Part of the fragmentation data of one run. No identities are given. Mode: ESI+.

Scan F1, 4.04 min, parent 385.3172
340.2593  1000
322.2487  490
213.1958  150
100.1125  134
209.1646  54
196.1691  53
226.1910  40
114.0915  32
210.1496  24

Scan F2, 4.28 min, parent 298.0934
238.0721  1000
153.0406  422
298.0930  267
135.0300  167
154.0245  74
266.0667  71
256.0826  66
270.0990  46
232.9279  30
136.0142  26
233.9314  21

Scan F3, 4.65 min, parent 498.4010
453.3433  1000
435.3328  272
209.1647  200
210.1487  164
100.1125  146
226.1912  82
336.2278  74
182.1539  44
326.2800  33

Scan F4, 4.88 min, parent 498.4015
453.3436  1000
435.3329  264
209.1651  195
210.1487  160
100.1126  140
336.2289  78
226.1913  58
182.1538  47
326.2804  23
128.0708  20

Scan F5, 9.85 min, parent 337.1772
337.1762  1000
80.9484  116
133.0647  86
147.0441  30
319.1689  27
219.1369  17
189.0915  16
122.0583  14
168.9432  14
278.8920  14
316.0174  13
134.0367  13
222.1252  12
211.9300  12

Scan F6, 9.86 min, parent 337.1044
337.1052  1000
80.9485  118
133.0649  94
147.0437  69
129.8798  15
93.0703  12

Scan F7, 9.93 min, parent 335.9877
209.0834  1000
335.9877  667
181.0885  467
180.0807  127
208.0756  108
78.0470  25

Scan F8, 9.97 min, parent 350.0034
208.0756  1000
350.0035  746
223.0991  197
222.0912  79
195.1042  33
180.0803  28

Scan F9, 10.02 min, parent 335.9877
209.0835  1000
335.9876  657
181.0885  454
208.0757  135
180.0808  101
90.9771  47
158.9641  34
78.0468  31

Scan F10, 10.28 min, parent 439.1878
133.0649  1000
439.1884  537
317.1511  304
145.1012  241
295.1697  159
149.0601  47
357.1474  38
371.1638  37
131.0495  28
105.0342  27
147.0442  26
79.0551  23
123.0811  23
91.0545  22

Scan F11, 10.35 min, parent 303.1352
303.1346  1000
159.1169  123
133.0651  64
91.0546  55
90.9768  53
262.1848  48
85.1210  41

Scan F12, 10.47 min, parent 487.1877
351.1358  1000
247.0740  199
133.0650  198
371.1621  87
105.0341  80
221.0792  54
80.9485  51
211.1454  50
203.8188  49
121.0590  46
197.9086  46
223.1615  45
95.0095  41

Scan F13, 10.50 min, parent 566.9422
534.9161  1000
566.9428  613
226.9516  231
408.0121  195
90.9771  182
281.1069  132
158.9642  113
205.0762  102
407.0039  71
440.0022  64
280.0992  48
333.9731  38
313.0974  37
371.1622  35

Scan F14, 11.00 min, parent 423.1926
133.0649  1000
423.1931  284
279.1742  231
301.1564  143
131.0493  73
317.1172  73
173.0960  60
123.0805  25
127.1121  23
145.1013  21

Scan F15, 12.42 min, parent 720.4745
205.1586  1000
473.2815  728
149.0961  693
361.1559  661
417.2187  653
177.1274  417
305.0934  246
121.0650  207
621.3690  205
147.0796  57
249.0315  51
677.4298  51
161.0964  39

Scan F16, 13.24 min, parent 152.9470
111.9687  1000
89.0025  438
129.9791  266
98.0077  226
117.9599  222
88.9529  216
130.0167  181
100.0146  116
102.0223  110
135.9700  93
107.0015  54
140.9756  53
88.0048  52
111.0446  50

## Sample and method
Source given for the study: environmental samples
Instrument: Q Exactive
Preparation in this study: XAD resin in situ extraction of marine sediment; methanol elution; LC-MS/MS on Q Exactive.
Material: marine sediment
Extract: XAD resin in situ extraction
Title: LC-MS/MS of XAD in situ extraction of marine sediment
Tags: XAD resine, Marine sediment, LC-MS/MS
MassIVE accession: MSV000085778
